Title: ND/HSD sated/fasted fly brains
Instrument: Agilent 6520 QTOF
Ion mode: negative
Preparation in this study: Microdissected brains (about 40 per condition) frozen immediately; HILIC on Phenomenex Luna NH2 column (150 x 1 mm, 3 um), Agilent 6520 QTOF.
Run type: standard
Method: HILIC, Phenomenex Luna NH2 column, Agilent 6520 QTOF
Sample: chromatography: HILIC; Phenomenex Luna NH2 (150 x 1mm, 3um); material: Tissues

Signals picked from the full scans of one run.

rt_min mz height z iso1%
25.30 168.965 9.8e2 - -
25.30 285.048 9.4e2 - -
25.30 838.744 8.8e2 1 55
25.30 538.800 6.8e2 - -
25.30 285.098 5.8e2 - -
25.30 543.851 5.6e2 - -
25.32 260.919 1.3e3 - -
25.32 431.837 8.1e2 - -
25.32 235.923 6.7e2 - -
25.34 275.880 8.8e2 - -
25.34 362.890 5.5e2 - -
25.35 272.883 1.2e3 - -
25.35 235.918 6.5e2 - -
25.37 596.806 1.1e3 - -
25.37 296.884 6.3e2 - -
25.37 143.108 5.7e2 - -
25.39 576.820 5.8e2 - -
25.40 208.071 7.3e2 - -
25.42 317.891 7.2e2 - -
25.42 285.045 7.0e2 - -
25.42 435.082 6.6e2 - -
25.42 356.995 5.8e2 - -
25.44 374.854 1.2e3 - -
25.44 839.746 6.9e2 - -
25.44 134.932 5.4e2 - -
25.45 554.816 1.2e3 - -
25.45 672.752 7.4e2 - -
25.45 198.954 7.4e2 - -
25.45 337.063 7.2e2 - -
25.45 521.844 5.3e2 - -
25.47 353.857 1.4e3 - -
25.47 255.231 8.8e2 - -
25.47 312.980 6.2e2 - -
25.49 330.847 1.1e3 - -
25.50 196.907 1.1e3 - -
25.50 320.889 5.5e2 - -
25.52 691.976 1.4e3 - -
25.52 1000.925 1.2e3 - -
25.52 794.010 1.2e3 - -
25.52 595.784 1.2e3 - -
25.52 1030.013 1.0e3 - -
25.52 141.016 9.3e2 - -
25.52 881.023 6.7e2 - -
25.52 984.003 6.0e2 - -
25.54 252.921 7.5e2 - -
25.54 348.853 6.6e2 - -
25.54 390.866 6.5e2 - -
25.54 332.888 5.8e2 - -
25.55 276.881 7.8e2 - -
25.57 596.813 1.2e3 - -
25.57 275.883 7.0e2 - -
25.57 733.768 5.6e2 - -
25.57 312.982 5.5e2 - -
25.59 637.782 8.8e2 - -
25.59 373.860 5.3e2 - -
25.62 431.836 7.5e2 - -
25.62 551.813 6.7e2 - -
25.65 581.818 6.4e2 - -
25.65 698.765 6.3e2 - -
25.65 839.745 6.0e2 - -
25.65 177.042 5.5e2 - -
25.67 561.808 5.3e2 - -
25.69 276.931 8.0e2 - -
25.69 516.805 7.6e2 - -
25.69 491.801 7.0e2 - -
25.69 597.812 6.3e2 - -
25.69 295.891 5.5e2 - -
25.70 478.834 7.2e2 - -
25.72 196.903 1.2e3 - -
25.72 432.831 8.8e2 - -
25.72 614.782 7.2e2 - -
25.72 255.230 6.6e2 - -
25.72 253.017 5.8e2 - -
25.74 209.935 6.3e2 - -
25.75 736.768 7.1e2 - -
25.75 313.902 6.6e2 - -
25.75 604.809 6.6e2 - -
25.75 271.878 5.8e2 - -
25.77 348.857 8.6e2 - -
25.77 672.751 8.1e2 - -
25.77 716.760 7.4e2 - -
25.77 197.037 5.4e2 - -
25.79 138.937 1.3e3 - -
25.79 554.816 8.7e2 - -
25.79 198.954 6.7e2 - -
25.79 698.754 6.2e2 - -
25.80 248.971 6.6e2 - -
25.82 339.897 1.2e3 - -
25.84 196.909 1.2e3 - -
25.84 640.775 8.7e2 - -
25.84 452.826 6.7e2 - -
25.84 631.792 5.5e2 - -
25.84 778.763 5.3e2 - -
25.85 1002.923 1.2e3 - -
25.85 613.783 8.1e2 - -
25.85 431.837 7.5e2 - -
25.85 593.773 6.7e2 - -
25.85 623.821 5.4e2 - -
25.87 956.975 1.0e3 - -
25.87 597.822 6.2e2 - -
25.87 778.775 5.4e2 - -
25.89 150.940 7.9e2 - -
25.89 681.791 7.6e2 - -
25.89 313.897 5.5e2 - -
25.90 168.962 7.2e2 - -
25.90 838.738 5.6e2 - -
25.92 276.882 7.7e2 - -
25.94 516.805 9.7e2 - -
25.94 255.235 7.6e2 - -
25.94 762.761 5.9e2 - -
25.95 413.855 1.4e3 - -
25.95 196.904 1.4e3 - -
25.95 559.805 5.5e2 - -
25.97 254.958 8.0e2 - -
25.99 340.890 6.2e2 - -
26.00 276.931 8.3e2 - -
26.00 198.952 8.0e2 - -
26.02 761.767 8.6e2 - -
26.02 366.887 5.9e2 - -
26.04 157.124 1.3e3 - -
26.04 593.775 7.2e2 - -
26.05 478.837 8.6e2 - -
26.05 431.833 8.5e2 - -
26.05 176.979 7.1e2 - -
26.05 699.793 6.5e2 - -
26.07 597.811 6.4e2 - -
26.09 235.921 7.6e2 - -
26.09 253.019 7.2e2 - -
26.09 390.868 7.0e2 - -
26.09 317.894 6.2e2 - -
26.09 175.956 5.9e2 - -
26.10 614.785 6.4e2 - -
26.12 272.882 1.1e3 - -
26.12 314.890 1.1e3 - -
26.12 502.836 9.2e2 - -
26.15 426.020 1.2e3 - -
26.15 735.772 8.4e2 - -
26.15 538.801 6.9e2 - -
26.15 418.858 5.7e2 - -
26.15 543.941 5.4e2 - -
26.17 521.005 6.5e2 - -
26.17 291.085 6.4e2 - -
26.17 742.762 5.4e2 - -
26.19 276.926 7.6e2 - -
26.19 295.885 7.3e2 - -
26.19 379.912 6.7e2 - -
26.20 560.806 1.2e3 - -
26.20 233.048 9.4e2 - -
26.20 252.921 6.7e2 - -
26.20 143.108 5.8e2 - -
26.22 272.883 1.2e3 - -
26.22 551.817 8.6e2 - -
26.22 254.953 7.7e2 - -
26.22 150.942 7.5e2 - -
26.24 339.897 9.4e2 - -
26.24 1030.016 8.5e2 - -
26.24 942.713 5.6e2 - -
26.25 330.908 1.1e3 - -
26.25 597.820 7.0e2 - -
26.25 317.890 5.8e2 - -
26.27 155.061 1.3e3 - -
26.27 681.789 7.3e2 - -
26.27 337.061 6.6e2 - -
26.27 152.931 6.2e2 - -
26.29 374.856 1.2e3 - -
26.29 655.788 1.1e3 - -
26.29 431.830 7.6e2 - -
26.29 296.880 6.8e2 - -
26.29 408.825 5.5e2 - -
26.29 837.746 5.4e2 - -
26.30 690.769 6.8e2 - -
26.30 295.891 6.2e2 - -
26.32 253.021 8.0e2 - -
26.34 141.017 6.0e2 - -
26.35 196.910 1.4e3 - -
26.35 658.790 1.0e3 1 45
26.35 285.051 8.9e2 - -
26.35 373.861 7.2e2 - -
26.35 197.039 6.9e2 - -
26.37 134.970 8.4e2 - -
26.37 551.820 8.0e2 - -
26.37 317.887 6.0e2 - -
26.40 374.852 1.0e3 - -
26.40 733.770 7.6e2 - -
26.40 345.005 6.0e2 - -
26.40 699.783 5.9e2 - -
26.40 397.040 5.6e2 - -
26.42 502.839 9.0e2 - -
26.42 390.870 6.3e2 - -
26.44 478.843 6.6e2 - -
26.45 596.815 1.3e3 1 51
26.45 561.815 6.4e2 - -
26.47 550.768 1.0e3 - -
26.47 339.894 8.6e2 - -
26.47 348.857 7.5e2 - -
26.47 285.094 6.0e2 - -
26.49 716.758 9.0e2 - -
26.49 581.818 7.6e2 - -
26.49 698.762 5.4e2 - -
26.49 544.849 5.4e2 - -
26.50 255.232 8.1e2 - -
26.50 392.858 6.6e2 - -
26.50 807.993 5.4e2 - -
26.52 276.879 9.7e2 - -
26.52 699.794 5.7e2 - -
26.54 314.892 1.3e3 - -
26.54 701.799 6.0e2 - -
26.55 691.971 8.4e2 - -
26.55 786.758 8.0e2 - -
26.55 197.040 7.8e2 - -
26.55 271.882 6.3e2 - -
26.55 614.788 5.9e2 - -
26.57 491.803 8.3e2 - -
26.59 98.953 1.4e3 - -
26.59 353.858 1.3e3 - -
26.59 516.809 7.8e2 - -
26.59 357.884 6.6e2 - -
26.59 197.035 6.2e2 - -
26.60 312.984 9.4e2 - -
26.60 521.853 5.3e2 - -
26.62 253.018 9.1e2 - -
26.62 276.878 7.9e2 - -
26.62 165.136 6.3e2 - -
26.62 174.056 6.0e2 - -
26.62 598.823 5.9e2 - -
26.62 778.773 5.9e2 - -
26.62 390.862 5.8e2 - -
26.64 655.793 1.3e3 - -
26.64 198.953 1.0e3 - -
26.64 255.233 8.8e2 - -
26.64 733.762 7.3e2 - -
26.64 392.849 6.0e2 - -
26.64 285.098 5.6e2 - -
26.65 613.791 7.2e2 - -
26.65 252.923 7.0e2 - -
26.65 167.025 6.7e2 - -
26.65 812.754 6.1e2 - -
26.65 198.908 5.7e2 - -
26.67 551.808 9.6e2 - -
26.67 597.810 8.9e2 1 50
26.67 216.915 6.8e2 - -
26.67 444.871 5.9e2 - -
26.67 356.994 5.7e2 - -
26.67 382.902 5.6e2 - -
26.69 337.059 8.7e2 - -
26.69 672.750 8.6e2 - -
26.69 366.886 7.7e2 - -
26.70 276.883 9.7e2 - -
26.70 735.770 9.6e2 - -
26.70 175.959 7.2e2 - -
26.70 538.806 6.4e2 - -
26.72 330.846 1.1e3 - -
26.74 374.855 1.2e3 - -
26.74 123.035 7.1e2 - -
26.74 648.806 6.0e2 - -
26.77 287.912 1.1e3 - -
26.77 550.769 1.1e3 - -
26.77 174.061 6.5e2 - -
26.77 631.795 5.7e2 - -
26.77 611.785 5.6e2 - -
26.79 681.794 9.4e2 - -
26.79 209.935 7.2e2 - -
26.79 285.094 7.0e2 - -
26.80 595.790 1.4e3 - -
26.80 312.986 8.9e2 - -
26.80 348.854 8.3e2 - -
26.80 690.761 8.0e2 - -
26.80 177.039 7.2e2 - -
26.80 381.904 6.6e2 - -
26.80 193.904 6.2e2 - -
26.80 538.798 5.8e2 - -
26.80 191.019 5.4e2 - -
26.82 114.927 1.3e3 - -
26.82 254.956 1.1e3 - -
26.82 613.786 8.8e2 - -
26.82 699.788 8.3e2 - -
26.82 165.135 7.1e2 - -
26.82 195.938 6.4e2 - -
26.82 345.009 6.0e2 - -
26.82 733.770 5.9e2 - -
26.82 137.043 5.6e2 - -
26.82 628.746 5.3e2 - -
26.84 734.768 1.2e3 - -
26.84 285.046 8.9e2 - -
26.84 804.767 6.6e2 - -
26.85 379.909 1.2e3 - -
26.85 121.130 9.3e2 - -
26.85 762.765 6.8e2 - -
26.85 271.881 5.8e2 - -
26.85 357.878 5.7e2 - -
26.85 436.848 5.6e2 - -
26.87 374.857 1.1e3 - -
26.89 291.084 7.7e2 - -
26.89 356.846 7.0e2 - -
26.90 272.880 1.4e3 - -
26.90 708.774 8.6e2 - -
26.90 683.789 8.3e2 - -
26.90 211.919 8.3e2 - -
26.90 452.825 6.1e2 - -
26.90 803.770 5.8e2 - -
26.90 157.947 5.8e2 - -
26.92 313.904 1.1e3 - -
26.92 152.931 1.1e3 - -
26.92 559.807 8.6e2 - -
26.92 726.788 7.3e2 - -
26.92 320.885 7.2e2 - -
26.94 560.807 1.4e3 - -
26.94 655.792 1.2e3 - -
26.94 630.794 1.1e3 - -
26.94 672.756 9.3e2 - -
26.94 296.883 7.3e2 - -
26.94 593.780 7.2e2 - -
26.94 198.904 5.7e2 - -
26.95 760.767 1.3e3 - -
26.95 134.972 1.3e3 - -
26.95 376.851 5.4e2 - -
26.97 637.786 1.2e3 - -
26.97 276.877 1.1e3 - -
26.97 312.982 1.1e3 - -
26.97 640.782 1.0e3 - -
26.97 94.981 9.5e2 - -
26.97 621.825 9.1e2 - -
26.97 804.762 9.0e2 - -
26.97 400.863 7.9e2 - -
26.97 176.979 7.2e2 - -
26.97 293.046 6.6e2 - -
26.97 197.903 6.5e2 - -
26.97 812.748 6.3e2 - -
26.97 820.725 5.4e2 - -
26.99 276.929 1.2e3 - -
26.99 295.888 9.3e2 - -
26.99 348.858 8.4e2 - -
26.99 521.843 8.2e2 - -
26.99 623.828 7.8e2 - -
27.00 658.790 1.1e3 - -
27.00 431.835 1.1e3 - -
27.00 492.801 8.6e2 - -
27.00 459.830 8.4e2 - -
27.00 582.807 7.4e2 - -
27.00 654.759 6.7e2 - -
27.00 293.043 5.6e2 - -
27.02 786.758 7.0e2 1 70
27.02 561.808 7.0e2 - -
27.02 762.773 6.0e2 - -
27.02 422.865 5.4e2 - -
27.04 255.236 1.3e3 - -
27.04 622.822 1.2e3 - -
27.04 317.891 9.2e2 - -
27.04 863.742 6.7e2 - -
27.04 604.807 6.6e2 - -
27.04 733.768 6.4e2 - -
27.04 438.881 5.4e2 - -
27.05 174.058 1.3e3 - -
27.05 343.993 1.1e3 - -
27.05 285.097 7.8e2 - -
27.05 484.880 5.4e2 - -
27.05 546.845 5.3e2 - -
27.07 700.797 1.4e3 1 52
27.07 639.783 1.3e3 - -
27.07 698.758 8.5e2 - -
27.07 200.003 5.9e2 - -
27.07 648.808 5.6e2 - -
27.09 759.767 8.5e2 - -
27.09 320.887 7.7e2 - -
27.09 198.900 5.5e2 - -
27.09 673.772 5.4e2 - -
27.09 690.763 5.4e2 - -
27.10 478.841 9.0e2 - -
27.10 761.766 8.6e2 - -
27.10 598.819 6.3e2 - -
27.10 727.788 5.8e2 - -
27.10 392.853 5.6e2 - -
27.12 330.849 8.9e2 - -
27.12 206.999 8.7e2 - -
27.12 581.811 8.4e2 - -
27.12 373.865 7.4e2 - -
27.12 699.796 6.8e2 - -
27.14 502.836 1.3e3 - -
27.14 551.813 9.1e2 - -
27.14 381.906 7.9e2 - -
27.14 762.767 7.1e2 - -
27.15 491.801 7.8e2 - -
27.15 623.818 7.3e2 - -
27.15 613.780 7.0e2 - -
27.17 233.059 9.5e2 - -
27.17 340.893 8.7e2 - -
27.17 544.846 8.3e2 - -
27.17 538.803 8.0e2 - -
27.17 604.816 8.0e2 - -
27.17 362.894 7.2e2 - -
27.17 209.066 6.4e2 - -
27.17 211.921 5.9e2 - -
27.19 276.881 1.1e3 - -
27.19 681.792 1.0e3 - -
27.19 171.139 9.4e2 - -
27.19 296.880 6.3e2 - -
27.19 803.767 5.9e2 - -
27.20 478.838 1.1e3 - -
27.20 356.851 7.6e2 - -
27.20 422.860 5.6e2 - -
